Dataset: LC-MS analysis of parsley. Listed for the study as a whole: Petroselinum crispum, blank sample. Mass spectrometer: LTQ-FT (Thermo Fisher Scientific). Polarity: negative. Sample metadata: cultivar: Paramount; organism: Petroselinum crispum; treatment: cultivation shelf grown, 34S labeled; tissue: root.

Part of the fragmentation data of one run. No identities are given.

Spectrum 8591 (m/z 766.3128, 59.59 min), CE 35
m/z	Rel. Int.
238.0896	1
256.2000	5
343.4240	2
454.3554	2
472.2792	3
490.2084	8
508.2906	100
652.5668	1
704.6032	1
722.5081	4
748.2802	4

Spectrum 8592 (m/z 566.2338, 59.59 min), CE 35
m/z	Rel. Int.
171.0223	2
178.9984	8
192.0170	5
226.7578	3
228.0721	3
235.8955	2
254.1181	49
270.1677	11
271.0350	5
272.1353	42
290.1479	15
293.1545	12
305.1998	3
308.1713	100
352.1017	2
366.1591	4
414.2784	6
416.9628	3
422.3796	18
434.2958	4
437.3731	5
458.2619	3
469.2477	7
470.3322	6
473.3931	4
477.3931	2
484.1949	2
486.4579	6
513.3762	3
519.6305	4
522.4120	7
530.3059	3
539.2601	4
548.1925	34
549.3604	7
550.8684	3

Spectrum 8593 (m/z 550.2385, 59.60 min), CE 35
m/z	Rel. Int.
306.9351	2
471.2778	2
505.0352	3
506.7257	24
507.4045	100
521.6553	1
533.1540	2

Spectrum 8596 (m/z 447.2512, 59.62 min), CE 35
m/z	Rel. Int.
166.9170	1
184.9330	2
243.0233	1
279.2441	100

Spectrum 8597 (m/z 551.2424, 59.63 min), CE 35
m/z	Rel. Int.
307.1130	1
422.3203	1
471.3264	4
506.0218	5
507.3214	100
508.3500	1

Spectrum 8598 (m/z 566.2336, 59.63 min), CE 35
m/z	Rel. Int.
162.1789	4
179.1013	5
188.8582	3
210.1031	7
228.1167	3
253.9818	47
256.1380	4
272.1352	100
290.0917	14
292.3075	4
293.2660	10
305.9361	7
308.1752	81
343.8784	4
345.3785	4
355.1945	9
404.4099	4
417.4413	5
422.4221	17
429.1406	4
432.2463	5
434.3849	5
447.0052	3
449.3056	5
468.3122	5
469.4040	10
470.4445	3
486.4011	8
495.1179	3
504.4456	7
511.1841	4
520.7925	5
522.2278	12
530.1201	9
548.0014	38
552.3864	3

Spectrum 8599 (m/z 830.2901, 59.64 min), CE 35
m/z	Rel. Int.
290.2866	3
323.2196	7
359.1227	4
377.1302	11
383.2071	6
448.3053	4
452.2277	14
470.1622	18
488.2882	10
506.1616	52
524.2545	3
536.5055	4
540.4296	4
614.3578	6
632.3438	11
669.1664	14
672.2696	7
683.0765	8
700.7498	7
701.4060	16
711.2944	6
736.5400	5
750.4808	3
754.4656	11
755.4149	4
766.7858	3
768.3002	9
776.4352	9
780.1892	27
785.3687	7
786.4539	40
794.2020	8
797.5916	11
798.4306	66
811.2836	10
812.4128	100

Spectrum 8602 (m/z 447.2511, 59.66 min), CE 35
m/z	Rel. Int.
166.9688	1
185.0939	1
243.1092	1
279.2701	100

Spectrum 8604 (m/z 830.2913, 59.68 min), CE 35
m/z	Rel. Int.
254.0430	4
323.2238	18
341.0270	8
359.1153	7
377.2469	13
382.1891	6
452.1866	18
462.3680	6
470.2457	15
488.2217	21
505.6644	7
506.3043	38
507.2416	6
542.3484	6
596.4619	4
602.2930	4
614.2536	6
618.3464	5
632.6312	4
667.4282	7
669.3242	17
699.7415	5
701.3746	24
729.9628	5
736.0720	6
743.3570	6
754.3040	19
780.2720	29
785.4256	10
786.3229	57
793.6117	7
794.4438	15
797.2815	6
798.2849	100
811.6804	32
812.5099	75

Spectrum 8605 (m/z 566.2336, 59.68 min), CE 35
m/z	Rel. Int.
175.1958	3
210.2218	9
228.2247	3
236.1932	7
254.0211	59
270.1922	24
272.2029	63
277.1138	10
287.9980	6
290.0173	31
293.1793	30
307.3214	6
308.1394	100
311.1869	12
315.3448	4
334.4044	7
348.2012	7
360.3339	5
393.3178	4
399.2290	4
411.7688	6
422.1826	41
434.3381	8
447.8015	4
461.1690	6
469.4012	21
470.1451	6
486.3624	8
504.1996	15
512.0687	3
519.4296	4
522.3137	29
530.3102	20
543.1017	9
547.5043	10
548.3991	29

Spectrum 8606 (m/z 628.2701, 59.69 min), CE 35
m/z	Rel. Int.
210.1588	2
254.1839	5
272.1323	26
293.1751	1
323.2134	3
355.2117	100
498.0733	1
499.1455	4
540.3535	3
584.6182	1
596.3631	2
609.6400	4
610.3311	12

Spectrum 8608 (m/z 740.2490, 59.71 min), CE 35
m/z	Rel. Int.
254.1182	7
272.2050	7
308.0605	23
363.2283	5
380.6865	3
402.1095	4
413.1895	10
431.4052	3
445.5093	3
449.2084	3
467.0382	12
484.4905	25
498.2027	3
502.3476	3
520.2175	70
552.2162	3
564.1933	100
566.3916	5
568.1122	4
571.9435	3
578.2321	4
586.3839	4
604.1401	5
606.4729	4
622.3004	20
640.1660	9
642.3745	4
660.2690	12
678.2246	10
680.3889	23
686.1262	3
692.2047	7
696.1784	14
704.2909	26
710.1513	6
722.3444	77

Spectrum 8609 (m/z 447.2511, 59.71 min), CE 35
m/z	Rel. Int.
167.0327	1
184.9431	1
243.1626	1
279.2783	100

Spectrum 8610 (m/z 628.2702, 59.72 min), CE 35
m/z	Rel. Int.
254.0666	3
272.1002	19
323.2377	2
354.7061	5
355.3327	100
463.1067	2
467.2250	1
499.1458	1
581.9366	2
584.4901	2
609.7037	5
610.4205	6

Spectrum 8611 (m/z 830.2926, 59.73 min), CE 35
m/z	Rel. Int.
254.0502	7
290.1179	8
297.0105	4
308.0525	4
327.3292	4
359.2736	11
362.2979	6
377.3570	10
419.2776	5
434.2846	5
444.2985	6
446.3178	5
452.2379	7
470.3517	11
488.1377	19
506.2240	44
582.4899	3
614.0577	8
638.3290	4
669.1855	24
701.3702	18
710.7219	8
718.4152	5
743.3640	5
754.4007	6
762.3279	8
768.2640	6
776.3038	4
780.1314	33
786.4370	18
793.8483	10
794.6124	9
798.4081	76
811.2935	16
812.3434	100
814.7499	5

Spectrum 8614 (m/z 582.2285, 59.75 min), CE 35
m/z	Rel. Int.
179.0575	10
185.1040	1
197.1424	2
210.0556	7
254.1226	23
272.1578	40
280.2545	3
285.9322	4
288.1591	3
290.3288	3
291.2400	2
306.1187	37
308.1610	100
309.2235	12
323.9753	23
334.2058	2
341.1558	3
387.1287	2
405.2294	6
412.0828	5
414.2505	2
427.3918	2
430.3060	10
433.4824	2
438.3457	3
453.3364	4
483.8607	1
509.9492	4
513.0410	2
520.3375	4
535.2771	3
536.6424	3
537.5049	7
538.4078	5
545.5309	2
564.3310	43

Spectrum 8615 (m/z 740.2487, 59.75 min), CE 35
m/z	Rel. Int.
254.0877	3
272.2725	8
306.1417	6
308.2652	15
315.0973	5
352.1364	3
354.3416	6
395.2336	3
400.2256	4
413.3231	4
428.1181	4
467.2563	16
484.4554	4
520.2052	58
534.6694	3
542.5155	4
546.3858	3
552.2194	5
564.2473	100
566.1430	12
568.3285	3
574.5168	6
580.1822	7
604.3411	3
622.2140	17
640.3239	7
642.2534	4
660.2779	25
678.3998	22
680.3167	8
692.3309	3
694.2170	3
696.2234	16
704.1889	30
722.2984	96
723.9586	3

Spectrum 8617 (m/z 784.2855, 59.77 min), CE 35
m/z	Rel. Int.
254.0546	2
323.2131	5
377.1785	4
380.2529	3
383.3361	2
390.2645	3
419.1458	9
426.2911	5
434.3495	3
437.2388	2
444.3414	9
452.1238	7
462.1059	5
470.2466	18
488.3092	65
489.3854	2
506.1165	100
506.9395	2
532.3829	7
542.0528	2
545.3692	2
546.3617	2
550.3903	5
601.4022	2
608.3907	3
619.4047	16
637.7966	2
655.2457	19
669.5261	3
712.4056	4
722.1237	2
730.3904	22
736.4451	2
740.4341	5
748.3190	44
766.3716	88

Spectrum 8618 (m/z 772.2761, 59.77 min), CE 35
m/z	Rel. Int.
267.2689	6
275.3257	10
306.2915	8
307.9112	57
369.4265	9
403.6688	36
445.3378	6
463.3307	8
488.8062	6
497.3971	11
499.4029	21
525.1420	8
560.3768	6
564.2103	11
566.4686	53
578.6159	24
595.3011	9
596.2414	11
618.3015	6
652.3979	9
654.4192	9
662.1611	11
680.4660	7
692.4280	13
713.4470	12
722.5061	19
725.9015	8
728.1837	22
732.9329	24
735.2000	9
740.2077	77
742.5585	16
744.9147	15
746.7274	11
750.1362	13
754.3237	100

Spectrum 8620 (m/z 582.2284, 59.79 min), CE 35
m/z	Rel. Int.
165.1377	4
178.8622	10
210.1743	5
252.3150	7
254.1068	52
267.8712	7
272.0154	64
287.3409	5
290.1005	9
291.0629	5
306.0573	100
308.2059	93
309.2705	13
324.1157	18
357.1346	4
368.1914	3
376.4470	6
377.1365	4
401.4671	3
412.3209	5
430.0151	27
438.4625	12
453.3392	18
454.2778	6
466.5370	3
475.9166	4
484.3512	6
489.1888	4
508.1682	4
519.4803	5
535.2200	10
536.1880	3
538.5018	27
564.3366	58
569.9793	4
573.3478	11

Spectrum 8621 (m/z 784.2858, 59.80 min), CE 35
m/z	Rel. Int.
233.1697	3
254.0873	7
272.1021	3
279.1086	3
323.1497	3
341.1080	5
365.1992	3
383.3053	4
390.3286	2
401.2790	3
408.1607	8
418.4601	3
419.3083	6
426.2845	4
434.2790	5
444.1865	13
452.2512	8
454.3553	3
462.2590	9
470.2068	15
488.1855	63
506.2369	98
525.1653	3
532.3718	8
544.6052	3
550.2869	3
618.4145	2
619.3292	18
637.3406	3
655.4161	22
686.5865	2
712.3629	2
730.4073	24
748.3310	36
765.2960	15
766.4398	100

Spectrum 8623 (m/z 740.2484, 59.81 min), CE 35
m/z	Rel. Int.
234.2018	2
254.1834	7
271.9717	6
305.9629	6
308.2004	12
337.2012	3
349.0948	5
368.2459	3
413.4611	2
431.1201	6
449.0366	3
467.2782	37
468.5212	3
484.3392	9
499.8678	2
520.2839	41
564.1449	51
566.4333	15
578.5051	4
580.4963	3
582.4675	5
596.4226	3
600.1854	4
604.2938	5
622.3116	14
634.4946	2
640.3600	5
660.3661	29
662.5865	2
678.1597	11
680.2893	23
696.3093	11
704.3901	18
710.4074	11
717.5277	3
722.3033	100

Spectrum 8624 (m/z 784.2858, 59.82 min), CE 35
m/z	Rel. Int.
254.2239	17
323.1693	7
340.8130	11
359.2436	3
380.1826	8
383.3639	6
390.2912	5
419.1429	17
420.1271	5
426.2455	8
444.2386	18
445.1554	10
452.2422	10
453.2610	6
470.1495	12
471.1809	4
488.2231	58
489.2183	27
506.1707	100
507.2786	59
532.3400	13
533.2339	10
550.3831	5
551.2339	3
619.3865	10
620.4314	11
655.4310	16
656.3867	12
713.3654	5
730.2338	15
731.4515	18
741.2237	4
748.3511	26
749.4388	45
766.2952	66
767.3903	91

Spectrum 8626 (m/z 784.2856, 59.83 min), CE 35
m/z	Rel. Int.
254.1088	6
272.2482	2
279.1006	2
323.1389	3
341.2252	2
359.2326	3
377.1824	5
383.3363	5
390.2513	2
401.2735	2
408.3439	4
419.2170	11
426.2933	8
434.1907	3
444.3370	16
452.2529	11
462.1846	3
470.1210	11
488.1721	60
504.3798	2
506.2943	86
507.2921	3
532.3575	10
549.6658	2
550.3405	6
601.2123	2
619.2715	14
637.3821	2
655.3568	23
686.4892	3
704.2368	2
722.3425	2
730.3733	31
748.3766	42
749.4203	3
766.2366	100

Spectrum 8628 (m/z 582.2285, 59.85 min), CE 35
m/z	Rel. Int.
176.8369	4
178.9839	37
210.1519	12
254.2753	33
272.2201	63
288.1068	3
301.2841	3
306.0913	67
308.1157	100
309.3676	14
324.1624	18
336.1820	8
383.4296	3
406.3344	4
411.9789	3
429.8184	5
430.4562	4
453.4114	13
462.4191	3
468.3918	7
479.2623	4
495.2230	4
501.1274	5
502.4089	15
504.1943	7
512.2029	3
519.8925	8
522.1807	7
523.5145	14
534.9932	8
538.2719	10
540.6233	6
545.9229	3
546.6342	3
560.1403	3
564.3257	78

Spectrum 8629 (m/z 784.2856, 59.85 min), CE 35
m/z	Rel. Int.
254.0386	5
323.2453	3
341.0579	2
359.0623	3
377.1127	4
383.3126	4
408.2164	4
418.2591	2
419.3038	14
426.2843	6
427.2517	2
444.1801	15
445.1275	5
452.2009	7
462.1145	4
470.2496	9
471.2545	3
488.2072	55
489.2521	20
506.1945	100
507.2085	23
532.2807	9
533.2164	5
550.2229	5
551.2972	3
619.3980	10
620.4184	8
638.3971	3
655.3283	18
656.4177	11
730.3585	16
731.4074	10
748.3583	27
749.4359	19
766.3174	78
767.3250	51

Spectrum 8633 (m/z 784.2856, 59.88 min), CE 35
m/z	Rel. Int.
254.1951	8
377.3082	4
380.1805	4
383.2291	8
390.2493	3
408.2882	4
409.1672	3
419.2909	12
420.3512	5
426.2322	7
444.2769	19
445.3668	7
452.2176	7
453.3489	5
462.1147	3
470.1891	6
471.2719	6
488.2051	51
489.2526	28
506.2064	100
507.2453	49
532.2673	7
533.3094	5
550.2980	7
551.2040	4
619.3489	12
620.4420	10
655.4347	12
656.4155	13
687.4939	3
730.3090	12
731.3770	16
748.3629	27
749.4835	30
766.3841	66
767.3010	76

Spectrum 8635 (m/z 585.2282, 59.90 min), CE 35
m/z	Rel. Int.
165.0960	1
180.8810	2
209.0413	8
225.0891	16
253.0558	100
254.1517	2
271.0239	23
272.1561	2
308.1767	3
309.2455	1
505.2598	1
541.4421	2
566.1431	1
567.0513	8

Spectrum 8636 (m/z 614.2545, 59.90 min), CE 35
m/z	Rel. Int.
179.0876	5
226.2148	2
254.1545	8
272.1962	51
273.1981	2
306.1263	65
307.0504	2
308.0857	4
317.1583	1
323.2845	7
332.1309	1
341.2906	2
376.1711	2
417.1729	2
431.5262	3
446.8003	2
466.5045	1
468.2332	2
471.9671	3
478.5600	1
484.9938	2
495.0973	2
502.1472	3
520.2031	3
527.1708	6
528.0530	2
564.3121	4
567.0638	7
569.5225	7
570.4440	2
577.5369	2
581.1599	6
582.2048	100
583.1823	2
596.3458	21
597.2426	3

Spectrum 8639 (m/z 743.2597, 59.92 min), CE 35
m/z	Rel. Int.
222.1735	6
233.0278	19
239.2549	7
240.2615	7
266.0024	6
293.1994	42
302.2706	12
307.2232	8
320.1075	17
325.3715	18
326.2302	5
329.2596	10
351.1675	15
361.3054	8
362.2141	7
369.3083	25
387.1179	11
405.1752	49
413.1701	39
431.2172	43
449.2351	100
467.1704	9
469.2316	5
485.1750	31
491.0054	6
498.0099	6
545.0475	6
553.8346	5
614.2053	10
619.2270	6
663.4203	19
681.3343	9
696.9413	7
699.3383	13
707.2895	64
725.2798	51

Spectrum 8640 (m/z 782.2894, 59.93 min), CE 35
m/z	Rel. Int.
254.0614	8
323.0886	5
341.2810	3
365.0959	3
378.2838	3
408.0781	7
417.2842	9
419.2559	5
426.3303	3
442.2333	9
444.2134	10
452.1263	9
468.3793	3
470.2419	13
486.2037	34
488.2579	34
504.2045	43
506.2054	42
508.2151	6
524.2238	81
532.3344	5
548.1942	5
550.2885	3
617.3672	5
618.4809	4
619.4324	10
653.2911	13
704.4611	4
727.9972	3
728.5975	10
730.3197	8
737.9581	4
738.5873	3
746.3480	28
748.3960	17
764.3392	100

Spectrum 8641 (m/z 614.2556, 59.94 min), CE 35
m/z	Rel. Int.
179.1581	2
205.1351	2
226.1042	2
252.1110	5
253.0392	4
254.2031	7
272.1372	68
288.2193	5
291.2900	3
306.1117	72
307.1408	2
308.1663	4
323.3596	8
341.3055	3
395.2715	3
424.1179	2
444.4664	1
485.3505	2
495.2273	2
502.3057	5
515.9152	2
518.4576	2
533.2156	3
541.1020	2
552.3933	2
564.4655	4
567.6981	3
569.3873	1
570.3168	2
578.0734	5
582.3077	100
591.8047	2
595.4691	4
596.3638	13
597.4227	5

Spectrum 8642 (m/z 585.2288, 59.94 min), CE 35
m/z	Rel. Int.
180.9899	1
191.0917	1
208.9874	3
225.1279	19
253.1122	100
254.0954	2
271.1168	23
308.1544	1
399.2682	2
469.6956	1
488.9755	2
519.3919	1
539.3029	2
541.0106	1
566.5644	3
567.3207	6

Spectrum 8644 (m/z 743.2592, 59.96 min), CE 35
m/z	Rel. Int.
233.1285	19
240.1529	13
266.2407	4
275.7918	4
293.2798	27
302.1559	5
308.2557	6
320.1928	15
325.2816	11
326.0374	4
351.1863	18
360.9692	5
369.1452	38
387.2282	11
395.0667	5
405.2228	48
413.2285	22
431.2680	35
449.2150	100
467.1946	5
469.5179	7
485.1937	22
545.2692	6
601.5880	5
614.1255	7
619.3163	6
645.3963	7
663.1437	8
681.1973	8
689.2801	5
698.1345	6
699.3157	33
706.6875	9
707.2934	58
719.0948	4
725.3203	39

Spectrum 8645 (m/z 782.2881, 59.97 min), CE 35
m/z	Rel. Int.
254.2125	6
323.1161	4
375.2385	2
377.2432	2
390.3519	4
417.2620	5
419.2305	3
426.2834	4
442.3429	6
444.2227	9
452.1686	7
468.2377	4
470.2814	10
486.1899	17
488.2175	22
504.2491	25
506.2490	39
507.9983	3
524.2545	100
532.3137	5
548.2378	3
550.2192	3
617.2951	4
619.3820	3
653.2601	15
684.4310	3
686.2852	3
702.4246	3
728.3547	7
730.3764	5
738.2867	9
746.3929	15
748.0145	7
748.6164	8
763.7880	9
764.4526	74

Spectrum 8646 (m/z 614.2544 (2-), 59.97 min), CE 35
m/z	Rel. Int.
177.2722	2
178.9591	3
205.0348	2
210.1563	1
226.2787	3
254.2417	18
270.1016	1
272.1221	55
273.0600	2
288.1728	3
290.2812	2
303.9355	2
306.1580	100
307.1422	3
308.1171	5
323.2383	8
341.1809	3
351.2376	2
397.3680	5
436.6501	2
451.5541	1
485.1012	1
499.5275	1
502.1504	3
520.4073	1
527.3080	4
547.6229	1
548.6249	2
551.5031	1
564.1654	9
567.6424	2
569.3143	4
570.2051	3
582.2961	97
596.2184	10
597.5313	2

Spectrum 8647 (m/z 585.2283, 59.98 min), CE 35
m/z	Rel. Int.
181.0802	3
209.0634	4
225.1011	23
253.1205	100
254.1254	4
269.0403	1
271.1072	25
272.3130	3
273.2720	2
308.1901	3
309.1302	1
311.2418	1
424.2704	2
489.3118	2
493.4043	1
510.1513	2
539.3784	2
540.9832	1
549.1319	1
567.1694	12

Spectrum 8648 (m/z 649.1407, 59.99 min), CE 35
m/z	Rel. Int.
272.1609	10
328.2041	5
360.9247	1
362.2402	7
375.3389	6
417.1135	2
466.0927	2
499.4021	3
515.4631	3
525.5203	3
544.1522	4
552.8502	1
575.0063	2
576.5016	10
577.2183	20
581.2715	2
587.1223	5
605.2188	100
606.1826	5
613.0159	2
617.1449	4
631.1246	3
639.8713	2

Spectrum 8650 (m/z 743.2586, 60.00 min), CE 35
m/z	Rel. Int.
233.1562	12
240.1622	10
248.8482	4
258.9258	4
293.2772	26
302.0320	5
308.0732	7
320.1132	25
325.2701	12
326.0786	4
329.3393	5
351.2567	12
361.1225	7
362.2028	5
369.2327	27
387.0298	17
395.2504	5
405.1290	44
413.1419	24
431.2430	32
449.1898	100
467.2236	7
483.1541	6
485.1417	39
491.3989	4
534.3843	5
560.4370	4
578.1352	4
589.2740	7
614.2183	8
663.4100	31
681.3278	10
689.3181	16
699.3134	24
707.2673	74
725.2318	47

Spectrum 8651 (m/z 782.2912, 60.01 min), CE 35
m/z	Rel. Int.
254.1173	4
290.1385	2
308.2129	1
323.1918	1
341.2682	1
359.0527	2
377.2391	2
408.2037	2
417.2534	2
418.8000	2
426.1955	1
442.1849	4
444.3101	1
452.2347	6
470.2398	6
486.2775	10
488.3223	16
504.3022	12
506.2582	35
508.4033	2
522.9554	4
524.3119	100
530.2592	1
548.3568	2
617.3862	3
619.3810	3
653.4462	7
720.4843	1
728.4944	5
730.3837	3
737.6743	1
738.6252	3
746.3093	9
748.4968	12
763.3629	3
764.4003	36
